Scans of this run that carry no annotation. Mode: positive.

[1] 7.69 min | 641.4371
81.0317 10
87.0457 6
117.0881 5
154.1135 4
157.1007 6
175.1298 5
213.1089 4
215.1418 6
233.1733 6
305.1578 12
325.2114 5
331.2122 4
337.1024 7
637.5096 5
638.4955 6
638.9095 5
639.4457 11
641.4378 100

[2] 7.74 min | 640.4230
99.0812 8
117.0884 8
119.0815 8
243.1596 11
283.2660 6
284.2621 8
305.1584 20
305.2155 7
311.2965 9
325.2010 12
331.7402 7
410.7320 7
603.4845 9
612.1808 6
637.4285 11
637.4853 26
638.4686 11
640.4261 100

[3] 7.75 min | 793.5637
158.9915 5
175.1406 5
177.1129 6
184.0699 7
239.1510 7
337.0980 7
365.1410 15
449.2923 7
449.3203 7
485.3365 6
789.5210 8
789.6416 7
790.5524 11
790.9280 6
791.4858 7
791.5302 12
791.5830 10
793.5614 100

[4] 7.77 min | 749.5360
89.0612 4
149.0594 4
247.1584 5
283.0789 7
295.2262 4
313.2832 5
422.3322 5
433.3070 5
551.1766 5
653.4714 4
670.7711 5
697.4416 4
711.9604 6
745.5548 6
746.5438 10
746.6121 5
747.4893 9
749.5359 100

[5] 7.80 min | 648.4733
87.0470 3
99.0819 3
115.0762 3
117.0909 18
146.1138 4
175.1313 10
204.1549 5
233.1758 8
244.1522 2
277.1054 2
291.2126 3
337.1049 100
338.1089 18
350.2141 2
498.2083 2
549.3927 2
645.3692 3
645.4585 4

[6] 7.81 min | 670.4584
87.0431 3
101.0959 4
117.0899 10
175.1308 3
215.1398 4
244.1650 3
325.2005 3
360.2530 3
659.4584 4
660.4711 3
663.1404 3
667.3719 5
667.4586 4
667.5059 6
667.9343 3
667.9805 10
668.5034 7
670.4556 100

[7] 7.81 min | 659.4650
81.0300 31
89.0582 13
117.0912 100
175.1342 66
186.1221 33
215.1514 18
233.1732 42
244.1638 13
273.1853 21
291.2166 18
292.2177 14
309.2218 14
389.2525 21
656.4830 19
656.5452 19
657.4153 13
657.4584 18
657.5245 16

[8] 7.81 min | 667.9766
117.0895 98
175.1345 46
176.1362 25
199.1120 19
215.1479 21
262.1983 26
273.1848 44
302.2005 47
365.1263 27
371.2455 24
513.3601 24
648.7092 19
655.1586 20
659.5237 20
664.6260 20
665.4470 39
665.4873 25
667.9709 100

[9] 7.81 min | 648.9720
99.0884 2
117.0918 16
137.1058 4
146.1108 5
166.1351 5
173.0965 2
175.1324 11
209.1189 2
219.1267 2
233.0703 2
233.1741 7
234.1833 4
291.2164 2
337.1029 100
338.1101 15
645.4342 3
646.4183 3
647.4366 3

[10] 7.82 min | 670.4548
81.0310 2
99.0764 4
101.0971 2
117.0883 5
142.9457 2
175.1339 5
215.1432 2
233.1734 2
244.1650 3
273.1897 4
302.2113 3
331.2316 2
425.3484 2
667.4335 3
667.5077 9
667.9842 5
668.5047 9
670.4575 100

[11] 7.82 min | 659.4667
81.0287 24
99.0818 24
117.0907 100
157.1030 28
157.1219 24
159.1425 20
175.1325 27
177.1193 18
186.1232 93
215.1430 44
233.1733 35
291.2179 39
313.1967 32
505.3326 20
656.4992 23
656.5371 29
657.4789 40
659.4653 19

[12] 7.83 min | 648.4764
108.0839 4
115.0743 5
117.0902 20
133.0882 3
137.1080 4
155.1428 4
157.1189 4
175.1335 16
204.1520 4
233.1745 19
262.1966 5
300.1726 3
320.2278 4
337.1039 100
338.1067 15
644.4833 3
645.4507 3
648.4761 3

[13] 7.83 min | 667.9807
117.0923 65
186.1221 42
242.1936 40
244.1656 97
255.1661 40
273.1845 69
291.2177 38
418.2957 35
429.2869 38
447.3145 54
447.7723 36
619.4059 38
621.4226 41
659.9765 45
660.4814 44
665.4672 100
666.4529 66
667.9810 96

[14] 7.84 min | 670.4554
81.0320 3
99.0788 2
117.0902 5
157.1056 4
175.1333 3
186.1256 4
215.1451 6
244.1654 6
273.1875 5
302.2094 3
365.1380 5
659.4636 5
659.9778 4
667.4615 4
667.5042 7
667.9780 7
668.4700 6
670.4556 100

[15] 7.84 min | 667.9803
117.0897 87
157.1043 29
175.1317 38
215.1469 50
244.1654 68
273.1878 50
283.2639 28
311.2934 47
353.2657 26
389.2513 35
447.2918 36
621.3989 28
651.5131 30
665.4032 33
665.4289 32
665.4937 82
666.4499 25
667.9800 100

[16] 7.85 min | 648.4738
99.0797 2
108.0860 5
115.0758 5
117.0901 22
118.0888 3
137.1108 3
175.1318 15
195.1526 4
204.1533 6
233.1758 7
237.1236 3
251.1885 4
262.1958 3
286.8510 2
320.2310 4
337.1034 100
338.1045 12
366.1567 2

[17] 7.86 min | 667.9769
81.0325 45
97.0342 25
117.0917 76
175.1316 76
186.1239 64
233.1715 84
244.1660 28
273.1819 47
311.2144 30
311.2898 25
331.2300 30
491.3232 25
659.4785 42
664.7344 28
665.4301 41
665.4852 100
666.4482 33
667.9760 48

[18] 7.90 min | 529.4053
95.0842 5
97.1041 3
123.0415 3
135.1164 5
145.0981 4
172.1126 4
173.0267 3
183.9562 5
194.1984 3
295.1344 4
337.2791 4
435.3228 3
453.1969 3
487.2849 4
511.3777 4
527.3238 4
527.3905 6
529.4059 100

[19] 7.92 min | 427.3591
80.0573 41
109.1021 46
135.1188 52
147.1186 41
157.1112 44
167.1051 47
191.1855 83
205.1949 100
231.2096 67
269.1823 41
315.2909 42
319.2348 65
331.2648 52
366.2841 41
407.3593 41
413.3525 42
425.1059 42
425.3347 60

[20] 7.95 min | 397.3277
78.0414 4
81.0712 7
95.0840 4
110.1133 5
125.0843 3
133.1019 4
135.1193 4
149.1178 4
159.1174 6
161.1331 7
183.0797 4
229.0136 4
283.2386 6
321.1284 4
363.4272 4
395.2197 4
395.3615 7
397.3286 100

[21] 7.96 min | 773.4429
89.0556 3
117.0920 5
133.0901 3
167.0688 3
184.0715 4
231.1663 3
337.1052 21
338.1090 7
339.1072 4
459.3226 100
460.3270 25
461.3322 6
477.3502 3
769.4468 2
769.5508 4
770.5343 4
771.5178 4
773.4402 3

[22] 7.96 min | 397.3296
99.0048 5
105.0355 5
137.1283 6
145.1028 5
177.0144 5
184.1177 7
243.1715 6
267.2145 6
311.2929 10
344.7386 5
351.3332 6
356.1332 5
381.3134 5
381.3968 8
382.1530 5
395.3090 6
395.3607 10
397.3298 100

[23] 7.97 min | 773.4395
231.1542 1
337.0451 1
337.1071 18
338.1087 2
429.2951 1
444.2892 1
444.3496 1
455.3538 1
459.2347 1
459.3239 100
460.3264 29
461.3319 5
769.4585 1
769.5453 2
770.5444 1
771.5145 2
771.5616 2
773.4410 2

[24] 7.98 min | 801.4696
131.0733 3
175.1295 3
184.0669 3
270.0646 3
337.1037 6
365.1357 36
366.1407 13
455.3497 3
459.2587 3
459.3212 100
460.2751 3
460.3267 39
501.3543 2
797.5535 8
798.6081 3
799.4248 3
799.5850 13
801.4703 8

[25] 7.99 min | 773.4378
117.0913 2
171.0979 2
184.0692 2
335.2200 2
337.1030 22
338.1086 7
365.1543 2
437.2375 2
459.2748 8
459.3227 100
460.2686 2
460.3281 35
461.3269 6
477.3365 2
725.5207 2
769.5578 2
770.5483 4
771.5549 4

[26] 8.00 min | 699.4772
81.0317 3
117.0917 15
157.1058 3
175.1357 6
186.1240 6
233.1726 2
244.1624 4
349.1783 3
429.2733 3
459.3294 2
505.3551 2
648.8542 2
661.4659 2
688.4840 3
696.9916 6
697.3950 3
697.4926 7
699.4774 100

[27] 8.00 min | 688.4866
99.0819 24
117.0905 100
157.1234 17
175.1339 41
186.1251 24
215.1434 65
233.1726 27
244.1658 36
256.1578 12
273.1848 25
291.2177 14
302.7071 16
445.2739 13
447.2922 24
479.2589 15
563.3845 13
685.4504 13
686.4907 16

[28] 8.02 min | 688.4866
101.0944 13
117.0889 100
118.0946 14
175.1321 83
186.1260 70
215.1426 24
233.1783 45
235.1670 23
244.1659 43
273.1868 20
309.2254 13
331.2118 13
337.1002 14
389.2590 12
505.3240 12
563.3693 14
679.4691 18
685.4285 16

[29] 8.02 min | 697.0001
117.0902 61
175.1332 35
176.1393 23
213.1746 22
233.1775 33
270.7028 24
273.1841 32
291.2124 27
312.2945 26
313.2058 42
349.1850 27
505.3294 24
563.3762 36
688.4922 34
694.4401 30
694.4756 32
695.4542 34
697.0019 100

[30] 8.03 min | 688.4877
81.0308 23
87.0424 27
99.0802 28
117.0910 100
175.1328 48
186.1254 40
215.1449 63
233.1734 58
244.1677 52
273.1909 76
331.2049 26
389.2480 22
390.2557 31
563.3778 34
621.4157 24
679.4458 30
685.4940 23
686.4595 21

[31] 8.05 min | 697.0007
117.0898 86
175.1321 100
186.1240 89
215.1482 28
233.1741 41
244.1688 45
273.1820 36
302.2041 27
331.2287 46
337.1059 29
360.2671 33
389.2553 32
447.2952 36
505.3382 34
694.4705 35
695.3995 27
695.4889 90
697.0001 82

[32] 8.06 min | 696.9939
99.0824 56
117.0918 57
186.1275 34
189.0945 43
215.1432 49
244.1629 59
273.1838 43
311.2972 34
331.2117 32
337.1020 30
349.1792 68
379.3458 30
447.2967 47
505.3349 39
694.4916 77
695.4160 32
695.4808 52
697.0021 100

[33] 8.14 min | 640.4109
87.0437 38
101.0583 6
101.0718 5
175.1406 6
229.1490 7
283.2595 6
311.2960 12
315.2956 5
337.1024 8
374.2470 6
425.3348 5
617.9084 6
622.6270 5
637.4606 16
637.9338 29
637.9960 6
638.4208 18
640.4116 100

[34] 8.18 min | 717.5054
81.0323 22
99.0799 25
117.0903 100
118.0963 17
175.1326 50
186.1255 13
215.1468 16
233.1724 20
273.1863 40
292.2235 10
302.2115 20
331.2119 11
331.2396 12
407.3069 11
679.4661 10
714.5452 11
715.5177 20
717.5054 23

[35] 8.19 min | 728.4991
117.0904 4
175.1307 7
186.1219 2
233.1755 3
244.1663 4
273.1859 3
302.2128 3
331.2243 3
447.3006 3
505.3396 3
717.5220 3
718.0014 2
725.4982 3
725.5806 2
726.0201 12
726.1805 3
726.5247 13
728.5001 100

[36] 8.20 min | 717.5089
99.0800 17
101.0938 33
115.0745 21
117.0903 100
157.1221 35
175.1358 68
176.1363 26
186.1237 90
215.1456 64
233.1736 32
244.1656 70
273.1883 66
331.2310 18
505.3366 30
679.4635 19
715.4719 30
715.5361 38
717.5175 29

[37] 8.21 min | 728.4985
87.0424 2
117.0902 8
175.1311 3
215.1459 4
233.1737 4
244.1692 2
273.1871 4
291.2177 1
313.1964 1
337.1002 2
447.2850 2
505.3226 2
621.4240 3
717.5120 3
725.4945 4
726.0234 16
726.5187 8
728.5007 100

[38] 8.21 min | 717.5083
99.0800 15
101.0969 17
117.0917 100
118.0942 15
175.1311 56
186.1222 26
215.1403 32
233.1734 38
244.1688 27
273.1855 49
302.2100 17
302.7110 21
331.2307 17
447.2918 27
505.3299 13
563.3704 17
621.4126 15
715.5283 25

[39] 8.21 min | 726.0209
99.0806 19
115.0747 22
117.0899 99
175.1353 38
215.1453 30
233.1752 28
244.1657 23
505.3317 21
718.0067 23
722.4868 17
722.5779 26
722.6069 30
723.3955 39
723.4861 18
723.5430 20
723.5891 42
724.4653 30
726.0204 100

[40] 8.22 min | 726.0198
87.0447 15
115.0742 22
117.0897 46
175.1337 47
186.1245 27
215.1449 28
233.1725 23
244.1667 16
273.1886 25
447.2966 21
718.0060 16
722.5932 44
723.3886 43
723.5009 20
723.5996 25
724.4070 26
724.4641 23
726.0194 100

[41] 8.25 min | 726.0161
87.0452 32
99.0805 28
117.0892 57
175.1320 46
186.1231 60
215.1463 57
233.1732 39
244.1685 29
621.4241 29
679.4588 33
717.5026 27
722.5928 34
723.3957 85
723.5020 27
723.5953 27
724.3955 54
724.4688 55
726.0128 100

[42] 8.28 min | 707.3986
87.0456 5
99.0816 4
101.0646 3
108.0868 4
117.0920 9
166.1287 4
175.1312 4
204.1542 4
233.1738 6
262.1952 7
291.2216 5
365.1380 25
577.2599 7
595.2728 4
651.3356 4
703.4401 4
704.6335 4
707.3959 100

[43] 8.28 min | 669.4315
87.0432 20
101.0614 8
200.1260 4
203.1255 10
229.1427 11
258.1721 6
341.1979 4
365.1393 5
366.1357 4
465.3822 7
533.3414 5
599.4417 5
646.3621 5
646.4333 10
666.9565 19
667.4513 26
667.5087 11
669.4294 100

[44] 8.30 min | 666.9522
81.0329 11
87.0442 63
145.0828 13
149.1379 11
200.1197 16
203.1306 13
229.1418 10
258.1623 13
283.1554 11
287.6842 12
311.2873 9
337.0997 17
357.1859 11
663.4571 18
664.4837 31
664.9801 14
665.3935 13
666.9530 100

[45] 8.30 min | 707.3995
117.0911 19
175.1342 19
262.2016 12
337.1047 53
338.1037 14
339.1237 7
365.1352 68
366.1389 24
397.2996 7
540.2777 7
577.2504 7
597.2772 9
613.3592 10
651.3298 10
652.3389 8
703.5149 8
703.6362 13
707.4009 100

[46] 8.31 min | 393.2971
81.0694 2
85.0913 2
113.1274 6
121.0282 5
133.1000 3
137.1338 2
148.9982 7
149.0231 100
150.0240 10
151.0322 4
157.0986 2
167.0351 22
168.0352 4
279.1601 3
280.1588 2
281.1631 3
335.2464 2
393.2960 51

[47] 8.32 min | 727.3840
87.0422 3
115.0733 3
117.0909 10
137.1057 5
157.1232 4
173.1138 3
175.1314 5
273.1890 5
291.2185 4
331.2296 3
337.1052 100
338.1060 22
413.2669 6
724.3986 3
725.0040 4
725.5108 14
725.5767 3
725.8391 3

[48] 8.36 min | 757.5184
117.0910 10
175.1317 6
184.0713 3
186.1216 4
215.1423 3
244.1684 3
273.1859 3
313.1968 2
331.2144 2
365.1368 7
505.3394 2
737.5306 2
747.0264 2
753.5212 2
754.5464 2
755.0364 14
755.5532 20
757.5202 100

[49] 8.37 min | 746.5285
99.0801 23
101.0970 22
117.0897 100
157.1219 21
175.1351 81
186.1237 59
215.1442 59
233.1707 37
244.1662 49
273.1903 61
331.2247 18
389.2483 30
505.3332 21
563.3733 27
621.4349 16
743.5225 21
744.1531 17
744.8431 74

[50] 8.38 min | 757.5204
101.0976 2
117.0889 4
175.1348 4
184.0728 2
186.1252 3
215.1451 3
233.1739 1
244.1687 3
273.1819 3
302.2073 3
365.1358 2
447.2981 2
621.4191 2
747.0299 2
754.5486 2
755.0417 16
755.5491 16
757.5204 100

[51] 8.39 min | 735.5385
87.0460 20
99.0790 29
108.0838 25
115.0751 16
117.0896 81
137.1055 13
157.1193 14
166.1266 22
175.1322 100
204.1548 23
233.1715 72
262.1963 31
267.1732 16
291.2079 14
365.1375 18
389.2559 17
733.5302 39
735.5463 26

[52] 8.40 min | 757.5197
115.0742 1
117.0909 4
175.1326 3
184.0751 2
186.1223 2
215.1408 2
233.1748 4
244.1663 4
273.1863 2
302.2050 3
331.2251 1
365.1342 2
621.4184 2
747.0319 3
747.5333 1
755.0413 18
755.5511 16
757.5190 100

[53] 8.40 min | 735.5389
99.0789 26
108.0858 22
117.0907 100
166.1286 23
175.1338 61
176.1372 14
195.1525 18
204.1525 50
233.1737 39
247.8310 14
262.1935 30
291.2177 30
337.1068 23
389.2458 17
447.2906 17
483.3488 18
496.3349 18
733.5500 40

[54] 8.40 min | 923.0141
229.9220 6
247.9337 17
250.9126 6
319.9377 5
321.9271 12
431.9490 5
433.9420 9
451.9513 7
453.9507 9
545.9545 6
565.9624 23
657.9714 5
675.9772 4
677.9749 34
678.9783 5
789.9904 57
790.9891 11
923.0106 100

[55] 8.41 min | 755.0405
117.0900 59
175.1353 37
215.1428 22
244.1683 21
273.1854 22
302.2069 14
389.2493 21
447.2891 25
503.3178 22
505.3367 29
563.3743 17
679.4462 17
746.5267 19
751.5262 14
752.5531 16
753.0743 14
753.5369 21
755.0359 100

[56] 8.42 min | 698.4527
87.0434 33
139.0704 3
177.1213 4
203.1268 7
229.1422 9
258.1591 6
261.1708 3
300.2349 4
316.1820 4
337.1066 5
383.2376 3
423.3585 4
675.4605 4
690.4955 4
695.9719 18
696.4769 18
696.5402 3
698.4518 100

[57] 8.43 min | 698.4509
87.0435 17
117.0903 3
145.0849 4
200.1202 6
215.1593 3
229.1378 4
233.1729 3
235.1664 2
258.1609 3
475.3049 3
591.3717 3
651.8986 2
675.9515 5
695.2071 2
695.5452 6
695.9744 34
696.4720 15
698.4518 100

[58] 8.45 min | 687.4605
81.0316 15
87.0437 100
117.0935 36
154.9812 13
159.1355 11
200.1194 71
201.1225 13
202.0298 11
203.1295 43
261.1636 14
282.2766 19
287.1904 12
315.0296 12
366.1444 11
475.2886 13
685.3853 17
685.4501 26
685.5266 26

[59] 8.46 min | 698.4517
87.0440 19
101.0595 2
117.0905 2
145.0847 2
200.1237 4
203.1306 6
229.1141 2
229.1419 4
258.1654 2
287.1893 2
316.2150 2
675.4418 3
695.5378 5
695.9032 3
695.9753 34
696.4710 19
696.5557 3
698.4529 100

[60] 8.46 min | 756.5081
99.0809 7
117.0903 15
175.1315 6
184.0755 18
233.1730 6
243.1586 6
273.1886 5
337.1025 7
365.1310 7
387.2310 6
563.3802 6
621.4166 9
737.5547 6
746.5160 8
753.5541 11
754.0333 25
754.5503 8
756.5135 100

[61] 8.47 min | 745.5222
101.0990 20
115.0742 19
117.0913 40
185.1177 22
186.1223 27
233.1745 24
243.1555 17
244.1684 38
302.2094 26
438.2854 26
505.3379 18
737.5052 28
742.4946 25
742.9991 18
743.1851 31
743.5192 35
743.8637 24
745.5161 100

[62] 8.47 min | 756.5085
115.0756 13
117.0892 9
159.1375 7
175.1355 10
184.0738 15
214.1318 6
244.1663 10
302.2110 11
365.1389 10
389.2458 9
447.2932 7
457.3068 7
561.3779 7
621.4319 8
753.5443 6
754.0410 9
754.5697 13
756.5118 100

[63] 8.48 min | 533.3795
99.0816 7
113.1309 5
140.9626 7
145.1001 6
195.1212 7
248.2229 6
282.2044 7
282.2757 16
297.2047 7
299.3256 6
312.3245 7
352.7924 6
430.3262 6
530.3386 6
530.9821 6
531.3848 17
531.5009 6
533.3791 100

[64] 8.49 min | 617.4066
87.0429 10
99.0815 8
137.0598 5
177.1251 6
197.0746 6
249.9131 5
273.0949 5
287.1812 6
337.1960 5
338.3340 5
359.1874 5
573.3573 12
612.9114 6
613.9124 9
614.4278 6
614.4758 8
615.4362 13
617.4082 100

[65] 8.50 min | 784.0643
87.0422 20
117.0910 72
175.1423 23
215.1467 20
233.1725 30
358.2772 22
378.3039 21
389.2494 20
429.3578 25
545.3624 31
563.3735 25
619.4345 30
624.4944 24
688.4769 21
698.9519 22
781.4467 25
781.5867 60
784.0640 100

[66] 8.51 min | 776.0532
87.0439 26
101.0930 19
117.0899 100
175.1337 71
186.1261 28
215.1476 30
233.1723 33
244.1653 52
273.1914 22
337.1003 34
365.1355 20
447.2911 25
693.9858 18
699.4681 20
772.5779 20
773.5590 18
773.6010 33
774.5052 24

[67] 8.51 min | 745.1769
99.0788 9
101.0967 9
115.0767 11
117.0920 22
175.1274 11
233.1738 12
244.1615 11
390.2519 9
467.3093 10
621.4130 9
622.4232 8
679.4662 14
737.5165 10
742.5024 17
742.9959 31
743.1933 16
743.5217 25
745.1769 100

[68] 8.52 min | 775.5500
89.0592 14
117.0897 80
157.1040 20
175.1326 100
184.0711 17
215.1421 29
233.1752 50
244.1628 18
273.1916 24
291.2145 19
302.2041 27
337.1069 26
429.2803 15
621.4109 23
771.5119 17
771.5928 25
773.5710 17
775.5405 18

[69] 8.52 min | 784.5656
81.0319 17
117.0926 92
175.1342 39
184.0737 33
215.1437 21
233.1706 19
244.1692 43
260.2411 25
291.2138 24
302.2069 17
389.2457 19
455.3445 18
699.4610 22
775.5517 18
781.5089 23
781.5730 53
782.5703 31
784.5634 100

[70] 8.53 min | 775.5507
87.0434 17
117.0900 100
157.1249 20
175.1313 61
184.0723 19
186.1245 45
206.1418 17
215.1465 23
233.1712 63
244.1672 53
273.1838 60
337.0997 26
448.3027 17
503.3248 18
621.4175 16
772.5776 23
773.5659 30
775.5569 19

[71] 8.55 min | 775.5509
81.0329 21
101.0960 26
117.0900 100
175.1330 44
186.1226 50
215.1438 36
233.1741 15
244.1656 25
273.1857 22
291.2204 22
302.2094 34
313.1962 13
389.2520 16
447.2776 13
447.3075 16
621.4182 15
679.4568 13
773.5731 13

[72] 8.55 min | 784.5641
99.0779 21
117.0913 62
175.1345 15
186.1231 20
215.1477 23
233.1783 23
260.2397 16
389.2548 15
505.3267 26
561.3719 16
563.3845 18
621.4158 19
750.5888 19
776.0576 22
781.5822 24
782.0872 24
782.5807 15
784.5640 100

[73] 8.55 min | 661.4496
98.0536 2
99.0796 4
157.1200 3
164.9306 2
215.1521 3
293.2056 3
310.2975 3
365.1407 3
371.2379 2
403.2536 4
521.4246 3
612.0112 3
643.1397 2
650.9728 3
658.9765 13
659.4198 3
659.4723 12
661.4520 100

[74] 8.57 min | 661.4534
87.0406 7
100.0852 4
101.0704 4
133.0835 4
157.1228 12
235.1584 4
307.1058 5
337.0981 5
341.2039 4
418.2734 6
419.0238 4
521.4242 5
619.4134 4
641.0400 4
658.4970 9
658.9904 4
659.4730 22
661.4496 100

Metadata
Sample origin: Homo sapiens
MS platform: maXis
Sample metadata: material: feces
Title: Danone fermentation study
